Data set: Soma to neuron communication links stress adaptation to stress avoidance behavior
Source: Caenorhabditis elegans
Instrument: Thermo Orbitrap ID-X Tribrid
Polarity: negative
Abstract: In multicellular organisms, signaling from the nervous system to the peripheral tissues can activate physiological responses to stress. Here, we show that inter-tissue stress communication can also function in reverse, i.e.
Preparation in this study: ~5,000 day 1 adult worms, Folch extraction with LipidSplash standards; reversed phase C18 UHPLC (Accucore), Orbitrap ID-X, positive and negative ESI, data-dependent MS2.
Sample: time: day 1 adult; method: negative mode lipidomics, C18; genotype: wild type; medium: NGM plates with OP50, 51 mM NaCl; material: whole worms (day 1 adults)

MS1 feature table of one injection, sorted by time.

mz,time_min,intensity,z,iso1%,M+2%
521.2241,4.41,7.0e4,-,-,-
547.3121,4.41,5.3e4,-,-,-
367.2487,4.41,4.7e4,-,-,-
919.5523,4.43,1.8e5,-,-,-
584.2203,4.43,1.2e5,-,-,-
427.2849,4.43,1.2e5,-,-,-
563.2351,4.43,7.1e4,-,-,-
880.5333,4.43,5.7e4,-,-,-
431.2647,4.46,5.8e4,-,-,-
513.3430,4.46,4.7e4,-,-,-
432.3328,4.48,2.5e5,-,-,-
340.2855,4.48,1.0e5,-,-,-
493.2476,4.48,9.7e4,-,-,-
589.3228,4.48,5.4e4,-,-,-
413.2540,4.48,5.0e4,-,-,-
311.1133,4.48,4.9e4,-,-,-
918.5484,4.51,2.9e5,-,-,-
546.3175,4.51,2.6e5,-,-,-
490.3301,4.51,1.5e5,-,-,-
497.4209,4.51,1.4e5,-,-,-
644.3930,4.51,1.3e5,-,-,-
549.2914,4.51,6.5e4,-,-,-
327.2904,4.51,6.4e4,-,-,-
531.3173,4.51,5.7e4,-,-,-
367.2275,4.53,2.4e5,-,-,-
842.5177,4.53,1.1e5,-,-,-
798.4920,4.53,7.4e4,1,62,-
487.2909,4.53,6.9e4,-,-,-
419.2646,4.53,6.1e4,-,-,-
441.2490,4.53,5.0e4,-,-,-
483.3323,4.53,4.9e4,-,-,-
267.2220,4.56,1.4e5,-,-,-
465.1979,4.56,7.3e4,-,-,-
575.3071,4.56,5.9e4,-,-,-
815.4900,4.56,5.6e4,-,-,-
882.5486,4.56,5.4e4,-,-,-
559.2760,4.56,5.3e4,-,-,-
411.2021,4.56,5.2e4,-,-,-
531.2445,4.56,4.4e4,-,-,-
267.2425,4.58,3.1e5,-,-,-
548.3331,4.58,2.4e5,-,-,-
260.1218,4.58,1.0e5,-,-,-
397.2956,4.58,7.5e4,-,-,-
583.4579,4.58,6.3e4,-,-,-
551.3074,4.58,6.2e4,-,-,-
425.2906,4.58,6.1e4,-,-,-
498.4241,4.58,5.2e4,-,-,-
258.1426,4.58,4.7e4,-,-,-
928.5546,4.61,2.5e5,1,66,-
900.5381,4.61,1.4e5,-,-,-
431.2388,4.61,1.3e5,-,-,-
499.3635,4.61,1.1e5,-,-,-
369.1551,4.61,9.7e4,-,-,-
443.1925,4.61,8.9e4,-,-,-
454.3981,4.61,8.5e4,-,-,-
523.4731,4.61,8.0e4,-,-,-
876.5606,4.61,7.8e4,-,-,-
447.3145,4.61,7.3e4,-,-,-
868.5334,4.61,7.2e4,-,-,-
577.2863,4.61,5.7e4,-,-,-
435.2597,4.61,5.6e4,-,-,-
879.5566,4.61,5.3e4,-,-,-
427.2698,4.61,4.7e4,-,-,-
433.1712,4.61,4.6e4,-,-,-
313.0783,4.63,3.1e5,-,-,-
449.2031,4.63,2.9e5,1,17,-
577.2328,4.63,2.4e5,-,-,-
403.3062,4.63,2.0e5,-,-,-
912.5598,4.63,1.4e5,1,51,-
297.0470,4.63,1.0e5,-,-,-
415.1606,4.63,5.7e4,-,-,-
387.2749,4.63,5.3e4,-,-,-
388.2055,4.63,5.1e4,-,-,-
489.3431,4.63,4.7e4,-,-,-
435.1512,4.66,1.4e5,-,-,-
314.0777,4.66,5.2e4,-,-,-
487.2182,4.66,4.9e4,-,-,-
547.3124,4.66,4.7e4,-,-,-
943.3735,4.68,1.9e5,1,63,-
870.5493,4.68,1.1e5,1,68,-
911.5479,4.71,4.9e4,-,-,-
303.2329,4.73,3.0e5,1,20,-
473.2912,4.73,1.6e5,-,-,-
943.5736,4.73,4.9e4,-,-,-
471.3326,4.76,6.3e4,-,-,-
832.5336,4.76,5.9e4,-,-,-
297.0969,4.76,4.7e4,-,-,-
876.5381,4.79,1.0e5,-,-,-
742.4442,4.79,1.0e5,-,-,-
369.3369,4.79,6.7e4,-,-,-
469.2289,4.79,5.1e4,-,-,-
856.5333,4.81,3.1e5,1,43,-
503.2137,4.81,2.1e5,-,-,-
810.4921,4.81,1.5e5,-,-,-
840.5381,4.81,5.8e4,-,-,-
389.1814,4.84,3.5e5,-,-,-
255.2226,4.84,2.8e5,-,-,-
343.1758,4.84,2.4e5,-,-,-
917.5359,4.84,2.3e5,-,-,-
331.1761,4.84,2.2e5,-,-,-
255.0873,4.84,2.0e5,-,-,-
435.2233,4.84,1.9e5,-,-,-
361.1501,4.84,1.9e5,-,-,-
563.3071,4.84,7.6e4,-,-,-
529.2653,4.84,7.5e4,-,-,-
452.1769,4.84,7.2e4,-,-,-
281.1030,4.84,6.2e4,-,-,-
311.1135,4.84,5.4e4,-,-,-
397.2957,4.84,4.4e4,-,-,-
419.2388,4.86,4.0e5,1,35,19
331.1398,4.86,3.8e5,1,23,-
345.1552,4.86,3.7e5,-,-,-
373.1865,4.86,3.6e5,-,-,-
287.1136,4.86,3.5e5,-,-,-
289.1292,4.86,3.0e5,-,-,-
343.1396,4.86,2.2e5,-,-,-
431.1933,4.86,2.1e5,-,-,-
920.5649,4.86,2.0e5,-,-,-
305.1605,4.86,1.7e5,-,-,-
401.1814,4.86,1.7e5,-,-,-
484.2130,4.86,1.7e5,-,-,-
399.2022,4.86,1.6e5,-,-,-
386.3274,4.86,1.6e5,-,-,-
432.1927,4.86,1.6e5,-,-,-
405.2125,4.86,1.5e5,-,-,-
812.5075,4.86,1.5e5,-,-,-
261.1342,4.86,1.4e5,-,-,-
341.1966,4.86,1.4e5,-,-,-
463.2182,4.86,1.4e5,-,-,-
435.3143,4.86,1.4e5,-,-,-
271.0825,4.86,1.4e5,-,-,-
261.0979,4.86,1.3e5,-,-,-
285.0980,4.86,1.3e5,-,-,-
303.1084,4.86,1.3e5,-,-,-
397.2593,4.86,1.3e5,-,-,-
359.1345,4.86,1.2e5,-,-,-
465.3071,4.86,1.2e5,-,-,-
272.1222,4.86,1.1e5,-,-,-
395.1920,4.86,1.1e5,-,-,-
401.2543,4.86,1.1e5,-,-,-
310.2021,4.86,1.1e5,-,-,-
467.4102,4.86,1.1e5,-,-,-
347.1345,4.86,1.1e5,-,-,-
399.1656,4.86,1.0e5,-,-,-
385.1502,4.86,1.0e5,-,-,-
355.2126,4.86,1.0e5,-,-,-
418.2162,4.86,1.0e5,-,-,-
437.3998,4.86,9.5e4,-,-,-
403.2698,4.86,9.3e4,-,-,-
549.2915,4.86,9.2e4,-,-,-
305.1240,4.86,9.1e4,-,-,-
353.2097,4.86,8.7e4,-,-,-
485.2388,4.86,8.5e4,-,-,-
501.3067,4.86,8.4e4,-,-,-
830.5177,4.86,8.2e4,-,-,-
429.2852,4.86,8.0e4,-,-,-
595.4945,4.86,7.8e4,-,-,-
505.2291,4.86,7.7e4,-,-,-
341.1236,4.86,7.7e4,-,-,-
349.1865,4.86,7.5e4,-,-,-
816.5017,4.86,7.5e4,-,-,-
591.3020,4.86,6.8e4,-,-,-
521.2601,4.86,6.7e4,-,-,-
321.1919,4.86,6.6e4,-,-,-
436.1820,4.86,6.5e4,-,-,-
267.1602,4.86,6.3e4,-,-,-
507.2810,4.86,6.0e4,-,-,-
357.1916,4.89,2.8e5,1,20,-
453.3946,4.89,2.8e5,-,-,-
447.2234,4.89,2.7e5,-,-,-
533.4549,4.89,2.1e5,-,-,-
581.1915,4.89,1.8e5,1,55,-
405.1763,4.89,1.6e5,-,-,-
489.2702,4.89,1.5e5,-,-,-
417.2492,4.89,1.5e5,-,-,-
363.1657,4.89,1.4e5,-,-,-
890.5754,4.89,1.4e5,1,57,-
430.1129,4.89,1.3e5,-,-,-
509.2601,4.89,1.2e5,-,-,-
814.4868,4.89,1.1e5,-,-,-
901.5409,4.89,1.1e5,-,-,-
288.9980,4.89,1.1e5,-,-,-
828.5023,4.89,1.1e5,1,67,-
383.1708,4.89,1.1e5,-,-,-
289.0929,4.89,1.0e5,-,-,-
493.2288,4.89,1.0e5,-,-,-
515.2496,4.89,1.0e5,-,-,-
397.1865,4.89,1.0e5,-,-,-
427.1140,4.89,8.7e4,-,-,-
463.2546,4.89,8.4e4,-,-,-
325.1293,4.89,8.2e4,-,-,-
416.2003,4.89,7.7e4,-,-,-
391.2334,4.89,7.7e4,-,-,-
387.2385,4.89,7.4e4,-,-,-
513.3796,4.89,7.4e4,-,-,-
432.2319,4.89,7.2e4,-,-,-
437.2388,4.89,6.9e4,-,-,-
811.4956,4.89,6.8e4,-,-,-
345.1188,4.89,6.5e4,-,-,-
561.2914,4.89,6.4e4,-,-,-
